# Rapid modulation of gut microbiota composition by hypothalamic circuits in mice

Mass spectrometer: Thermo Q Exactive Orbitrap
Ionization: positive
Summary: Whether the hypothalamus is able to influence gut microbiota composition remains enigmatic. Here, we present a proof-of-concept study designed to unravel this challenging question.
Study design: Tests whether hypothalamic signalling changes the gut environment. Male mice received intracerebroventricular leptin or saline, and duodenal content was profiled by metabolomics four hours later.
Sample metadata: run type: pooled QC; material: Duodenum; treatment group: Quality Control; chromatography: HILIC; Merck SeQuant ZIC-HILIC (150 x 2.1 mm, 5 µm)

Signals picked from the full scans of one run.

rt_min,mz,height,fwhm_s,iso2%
18.80,173.0783,2.2e5,656,-
18.80,206.1515,1.6e5,23,-
18.80,275.1707,8.9e4,13,-
18.80,108.0574,6.4e4,193,-
18.80,95.0572,3.2e4,289,-
18.80,526.3600,3.2e4,23,-
18.80,154.0608,2.5e4,74,-
18.85,638.5704,4.1e4,395,-
18.85,81.0643,4.0e4,123,-
18.85,114.0346,2.6e4,16,-
18.85,157.1697,2.6e4,29,-
18.85,183.9851,2.5e4,16,-
18.96,234.1443,2.8e5,13,-
18.96,130.1337,8.1e4,16,-
18.96,256.1262,5.7e4,16,-
19.12,84.0573,3.5e5,74,-
19.12,83.0577,2.8e5,39,-
19.12,156.1493,5.8e4,16,-
19.12,90.0941,2.8e4,26,-
19.12,153.1021,2.7e4,187,-
19.17,126.1024,1.1e6,10,-
19.17,67.0417,3.1e5,36,-
19.17,230.2111,3.4e4,168,-
19.17,150.0913,2.8e4,370,-
19.17,156.1130,2.7e4,33,-
19.23,88.0756,1.1e6,132,-
19.23,116.0704,7.5e5,23,-
19.23,130.0861,7.4e5,32,-
19.23,197.0007,5.4e5,572,-
19.23,79.0290,4.1e5,36,-
19.23,162.1122,3.0e5,13,-
19.23,151.0964,2.2e5,591,-
19.23,160.1330,8.3e4,13,-
19.23,183.9887,7.3e4,203,-
19.23,134.0633,7.0e4,473,-
19.23,109.0759,5.5e4,19,-
19.23,137.0708,5.1e4,178,-
19.23,228.0070,4.4e4,23,-
19.23,226.1182,4.3e4,299,-
19.23,195.0054,4.1e4,373,-
19.23,141.0480,3.0e4,244,-
19.23,243.0018,2.8e4,110,-
19.23,225.2069,2.6e4,29,-
19.23,188.1279,2.6e4,165,-
19.28,124.0756,8.3e4,341,-
19.28,164.9298,2.6e4,168,-
19.34,175.9540,8.8e4,197,-
19.34,190.9790,5.7e4,19,-
19.34,192.9760,3.7e4,13,-
19.34,181.8991,2.7e4,164,-
19.39,148.9933,3.9e5,190,-
19.39,84.0573,3.6e5,35,-
19.39,144.1494,8.1e4,13,-
19.39,183.9650,3.6e4,187,-
19.39,183.9744,3.0e4,136,-
19.39,127.1228,2.8e4,23,-
19.39,202.1225,2.6e4,64,-
19.45,79.9897,5.8e5,254,-
19.45,171.1491,4.7e5,707,-
19.45,110.0599,1.2e5,123,-
19.45,116.1069,1.0e5,588,-
19.45,165.9253,9.2e4,164,-
19.45,114.0704,9.0e4,212,-
19.45,114.0626,8.5e4,103,-
19.45,97.0396,7.3e4,974,-
19.45,126.0913,4.1e4,585,-
19.45,143.1541,3.8e4,13,-
19.45,96.0573,3.6e4,71,-
19.45,226.9511,3.3e4,177,-
19.45,209.0919,3.3e4,531,-
19.45,138.0549,3.3e4,267,-
19.45,96.9217,3.2e4,190,-
19.45,117.1384,3.1e4,16,-
19.50,377.2985,2.7e4,202,-
19.55,161.1646,7.2e4,16,-
19.66,218.9807,3.2e4,77,-
19.71,67.0418,3.3e5,151,-
19.71,277.9214,6.1e4,110,-
19.71,250.9025,4.3e4,97,-
19.77,83.0808,1.3e5,52,-
19.82,131.1290,6.7e5,16,-
19.87,208.9181,7.9e4,132,-
19.87,146.1175,7.4e4,810,-
19.87,400.2951,3.5e4,469,-
19.87,96.0572,3.5e4,16,-
19.87,293.8952,3.4e4,78,-
19.87,167.9223,3.3e4,155,-
19.87,158.9218,3.2e4,74,-
19.87,174.9532,3.0e4,190,-
19.87,215.9795,2.9e4,161,-
19.87,139.9145,2.8e4,81,-
19.93,192.9442,2.3e5,168,-
19.93,352.2958,6.8e4,604,-
19.93,227.9253,4.7e4,187,-
19.93,140.1068,3.3e4,145,-
19.93,230.9146,3.1e4,123,-
19.93,243.9412,2.9e4,164,-
19.93,195.9933,2.8e4,93,-
19.98,114.0716,3.4e4,90,-
20.04,136.0869,4.0e4,23,-
20.04,134.0690,3.6e4,26,-
20.09,113.0840,5.1e4,16,-
20.14,137.0458,6.4e5,80,-
20.14,188.1757,6.0e5,16,-
20.14,141.1134,5.0e5,29,-
20.14,76.0393,3.1e5,58,-
20.14,110.0600,1.1e5,103,-
20.14,103.1229,8.3e4,16,-
20.14,81.0647,3.4e4,77,-
20.20,96.0572,3.5e4,35,-
20.36,88.0757,1.1e6,29,-
20.36,115.0695,4.1e5,16,-
20.36,181.9881,1.7e5,22,-
20.36,196.0039,4.0e4,55,-
20.41,159.1491,1.2e5,19,-
20.41,81.0472,9.4e4,64,-
20.46,227.9536,3.0e4,55,-
20.52,181.0284,7.0e5,45,-
20.52,141.1134,5.1e5,32,-
20.52,225.0293,4.2e5,51,27
20.52,115.0695,3.8e5,67,-
20.52,193.9737,3.1e5,48,-
20.52,184.0029,3.1e5,55,-
20.52,186.0185,1.1e5,45,-
20.52,210.9637,9.2e4,51,-
20.52,186.0073,8.7e4,35,-
20.52,312.9426,8.0e4,45,-
20.52,139.0178,7.8e4,48,-
20.52,207.9893,7.3e4,39,-
20.52,220.9344,7.0e4,51,-
20.52,251.9901,6.5e4,71,-
20.52,171.0056,5.7e4,48,-
20.52,142.0975,5.5e4,22,-
20.52,203.0086,5.2e4,51,-
20.52,222.9984,3.9e4,55,-
20.52,237.9244,3.9e4,58,-
20.52,255.9437,3.6e4,22,-
20.52,198.0105,2.9e4,45,-
20.52,339.9036,2.8e4,42,-
20.52,174.1601,2.7e4,16,-
20.52,84.9594,2.7e4,22,-
20.52,305.9117,2.6e4,48,-
20.52,218.9843,2.5e4,19,-
20.57,208.0393,5.7e5,42,-
20.57,125.9859,2.2e5,48,-
20.57,102.0339,1.4e5,39,-
20.57,122.5471,1.1e5,39,-
20.57,268.9802,1.0e5,71,-
20.57,129.1386,7.0e4,19,-
20.57,296.9705,6.8e4,29,-
20.57,222.0548,6.0e4,42,-
20.57,213.0181,6.0e4,42,-
20.57,313.9606,5.2e4,32,-
20.57,140.0015,5.2e4,48,-
20.57,244.0351,3.6e4,67,-
20.57,183.9448,3.1e4,51,-
20.57,224.9712,2.9e4,48,-
20.57,152.9469,2.5e4,42,-
20.62,200.0230,2.7e4,45,-
20.68,329.9328,3.7e4,51,-
20.68,142.9759,2.5e4,51,-
20.73,83.0395,6.6e4,19,-
20.84,72.0809,2.8e5,26,-
20.84,114.0623,6.8e4,96,-
20.84,96.0573,3.2e4,58,-
20.89,155.0927,4.5e4,19,-
20.94,76.0393,3.0e5,16,-
20.94,241.9613,5.2e4,74,-
21.00,90.0550,1.2e6,29,-
21.00,81.0648,3.3e4,51,-
21.05,88.0757,1.1e6,35,-
21.05,136.0618,3.2e5,35,-
21.11,83.0630,2.6e5,35,-
21.16,83.0806,1.3e5,32,-
21.32,90.0549,1.2e6,16,-
21.32,81.0258,3.6e4,45,-
21.32,164.1069,3.6e4,279,-
21.32,198.0042,3.5e4,157,-
21.32,124.0392,3.3e4,466,-
21.32,135.0877,2.5e4,99,-
21.37,83.0397,1.0e5,35,-
21.42,108.0574,5.8e4,189,-
21.48,61.0399,4.1e5,154,-
21.48,238.0990,7.1e4,515,-
21.48,244.1904,2.5e4,35,-
21.53,123.0552,1.1e6,502,-
21.53,76.0393,8.4e5,13,-
21.53,74.0601,7.0e5,122,-
21.53,62.0603,3.4e5,109,-
21.53,69.0448,2.0e5,685,-
21.53,123.0854,1.8e5,611,-
21.53,96.0443,1.8e5,534,-
21.53,76.0757,1.6e5,366,-
21.53,94.0620,1.4e5,13,-
21.53,147.1127,1.2e5,13,-
21.53,142.9385,3.9e4,163,-
21.53,170.1174,3.7e4,392,-
21.53,96.0573,3.3e4,16,-
21.53,144.1382,3.2e4,379,-
21.58,88.0757,1.2e6,29,-
21.58,137.0458,5.8e5,16,-
21.58,141.1134,5.4e5,77,-
21.58,84.0574,3.8e5,112,-
21.58,168.1229,2.0e5,585,-
21.58,172.1331,3.9e4,99,-
21.58,243.9414,3.5e4,170,-
21.58,181.8992,3.2e4,154,-
21.58,79.0213,2.9e4,482,-
21.58,149.0709,2.8e4,154,-
21.64,83.0579,3.1e5,86,-
21.64,202.1436,2.8e4,402,-
21.64,168.1018,2.5e4,245,-
21.74,83.0401,1.3e5,70,-
21.74,224.1853,2.8e4,232,-
21.80,72.0809,9.1e5,26,-
21.80,76.0393,2.7e5,13,-
21.85,81.0252,4.3e4,192,-
21.85,158.1539,4.0e4,771,-
21.90,79.9898,5.2e5,45,-
21.90,83.0812,8.3e4,26,-
21.90,123.0996,2.5e4,299,-
21.96,84.0574,3.4e5,26,-
21.96,96.0573,4.5e4,45,-
21.96,215.9795,3.2e4,141,-
21.96,190.1260,2.8e4,305,-
22.01,88.0757,1.2e6,54,-
22.01,61.0399,2.4e5,16,-
22.01,60.0447,1.7e5,54,-
22.01,128.1069,1.1e5,672,-
22.01,167.0814,3.3e4,418,-
22.01,83.0680,3.0e4,45,-
22.06,83.0805,1.3e5,51,-
22.33,137.0458,5.9e5,45,-
22.33,82.0481,5.3e5,19,-
22.33,141.1134,4.6e5,16,-
22.33,115.0695,3.2e5,196,-
22.33,76.0393,2.8e5,77,-
22.33,136.0617,2.7e5,19,-
22.33,61.0399,2.5e5,58,-
22.33,110.0600,1.2e5,122,-
22.33,114.0621,5.3e4,80,-
22.33,377.3237,4.4e4,312,-
22.33,155.9738,3.7e4,128,-
22.38,174.1349,5.0e4,19,-
22.49,84.0574,3.5e5,54,-
22.49,83.0577,3.2e5,38,-
22.49,62.0603,2.5e5,99,-
22.49,209.9459,1.9e5,392,-
22.49,324.2892,2.7e4,109,-
22.55,81.0425,9.4e4,58,-
22.71,137.0457,5.3e5,23,-
22.71,96.0573,3.5e4,22,-
22.71,234.9563,3.1e4,151,-
22.71,74.0943,2.9e4,51,-
22.71,171.9928,2.6e4,125,-
22.87,223.9615,4.2e4,180,-
22.87,216.0065,3.0e4,51,-
22.92,137.0457,5.4e5,29,-
22.92,154.9901,6.4e4,373,-
22.92,236.9068,3.5e4,151,-
22.97,88.0757,1.1e6,29,-
22.97,81.0424,9.4e4,45,-
22.97,226.9360,4.7e4,180,-
23.03,167.9224,3.4e4,160,-
23.08,83.0804,1.1e5,35,-
23.08,135.0028,6.9e4,180,-
23.08,153.1022,2.6e4,357,-
23.13,150.0774,2.7e4,115,-
23.13,183.9746,2.7e4,71,-
23.19,82.0481,6.0e5,58,-
23.19,79.9898,5.4e5,103,-
23.19,84.0574,3.5e5,23,-
23.19,192.9444,2.7e5,157,-
23.19,136.0617,2.6e5,103,-
23.19,61.0399,2.5e5,32,-
23.19,104.1069,2.1e5,142,-
23.19,60.0447,1.8e5,38,-
23.19,208.9182,1.0e5,147,-
23.19,165.9254,9.8e4,160,-
23.19,175.9541,8.9e4,167,-
23.19,142.9480,8.6e4,170,-
23.19,158.9640,8.2e4,267,-
23.19,357.3552,5.3e4,508,-
23.19,114.0704,4.7e4,93,-
23.19,132.9871,4.3e4,77,-
23.19,230.9148,3.2e4,160,-
23.19,139.9146,2.7e4,154,-
23.19,348.3102,2.5e4,183,-
23.24,148.9933,5.0e5,157,-
23.24,277.9217,6.9e4,141,-
23.24,250.9027,5.5e4,48,-
23.24,227.9254,4.3e4,144,-
23.24,183.9650,4.1e4,42,-
23.24,293.8955,3.7e4,154,-
23.24,222.1486,3.6e4,354,-
23.24,95.0635,3.5e4,58,-
23.24,266.8764,3.1e4,42,-
23.24,191.9281,3.0e4,147,-
23.24,297.1189,2.5e4,119,-
23.35,286.6915,3.1e4,29,-
23.45,83.0405,1.2e5,55,-
23.45,83.0682,3.7e4,84,-
23.56,88.0757,1.1e6,32,-
23.56,74.0601,6.2e5,151,-
23.56,72.0808,2.9e5,132,-
23.56,60.0810,2.4e5,296,-
23.56,110.0600,1.1e5,145,-
23.56,82.0527,4.8e4,125,-
23.56,96.0573,3.2e4,23,-
23.62,82.0481,5.5e5,23,-
23.62,83.0577,2.9e5,29,-
23.62,211.9463,6.7e4,68,-
23.62,114.0622,4.3e4,65,-
23.62,174.9566,4.3e4,58,-
23.62,188.1280,3.0e4,99,-
23.67,186.9809,4.3e5,52,-
23.67,201.9756,2.7e5,58,-
23.67,200.9966,1.8e5,49,-
23.67,141.9833,1.7e5,55,-
23.67,183.0098,8.8e4,61,-
23.67,182.0221,5.8e4,45,-
23.67,244.9974,5.8e4,65,-
23.67,111.0202,5.7e4,36,-
23.67,131.5334,5.4e4,36,-
23.67,143.9584,4.6e4,58,-
23.67,217.9793,4.5e4,81,-
23.67,252.9726,3.8e4,39,-
23.67,227.0152,3.4e4,32,-
23.67,332.9159,3.0e4,23,-
23.67,157.9742,2.8e4,49,-
23.67,240.0961,2.7e4,267,-
23.72,228.0073,1.8e5,49,-
23.72,185.9888,6.0e4,58,-
23.72,184.0176,2.6e4,29,-
23.83,215.9836,9.8e4,52,-
23.83,188.9784,6.0e4,55,-
23.83,213.9416,4.1e4,29,-
23.83,85.0760,4.1e4,36,-
23.83,238.9070,3.1e4,55,-
23.83,143.9808,2.6e4,74,-
23.88,184.9855,1.2e6,49,-
23.88,199.0011,4.6e5,49,-
23.88,139.9878,4.6e5,55,-
23.88,226.0119,4.6e5,49,-
23.88,181.0143,2.5e5,49,-
23.88,61.0399,2.4e5,110,-
23.88,76.0393,2.2e5,36,-
23.88,75.0998,1.8e5,138,-
23.88,60.0447,1.6e5,36,-
23.88,243.0020,1.5e5,65,-
23.88,203.9710,1.1e5,74,-
23.88,124.0757,8.0e4,260,-
23.88,108.0574,7.1e4,93,-
23.88,82.0526,4.7e4,29,-
23.88,140.9956,4.6e4,45,-
23.88,330.9154,4.1e4,49,-
23.88,334.9112,3.0e4,36,-
23.88,75.0917,2.9e4,42,-
23.88,202.9942,2.9e4,55,-
23.88,74.0986,2.5e4,29,-
24.05,88.0756,1.1e6,26,-
24.05,82.0481,5.4e5,32,-
24.05,137.0457,4.9e5,64,-
24.10,83.0809,1.2e5,26,-
24.10,163.1327,2.6e4,119,-
24.21,76.0393,2.3e5,32,-
24.21,61.0287,1.4e5,219,-
24.21,96.0573,3.8e4,45,-
24.21,114.0623,3.6e4,48,-
24.21,216.1957,2.8e4,324,-
24.26,60.0447,1.6e5,26,-
24.37,79.9897,5.3e5,35,-
24.37,84.0574,3.8e5,77,-
24.37,94.0525,3.7e5,100,-
24.37,114.0703,4.2e4,154,-
24.53,141.1134,4.4e5,19,-
24.53,83.0652,4.0e4,26,-
24.58,76.0393,2.2e5,19,-
24.58,83.0397,1.2e5,48,-
24.58,108.0574,5.2e4,45,-
24.58,207.1589,2.5e4,135,-
24.69,74.0943,2.6e4,126,-
24.74,88.0756,1.0e6,29,-
24.74,84.0574,4.0e5,19,-
24.74,136.0617,2.6e5,58,-
24.74,62.0603,2.2e5,100,-
24.74,225.2071,1.1e5,71,-
25.01,88.0756,8.9e5,13,-
25.01,60.0447,1.9e5,16,-
25.01,83.0400,1.5e5,61,-
25.07,82.0481,6.6e5,29,-
25.07,94.0525,4.0e5,39,-
25.07,201.9908,8.6e4,306,-
25.07,142.9480,7.7e4,177,-
25.07,301.8845,3.0e4,151,-
25.12,137.0457,4.7e5,39,-
25.18,83.0806,1.4e5,45,-
25.23,136.1121,2.7e4,296,-
25.28,94.0525,4.1e5,42,-
25.28,60.0447,1.8e5,22,-
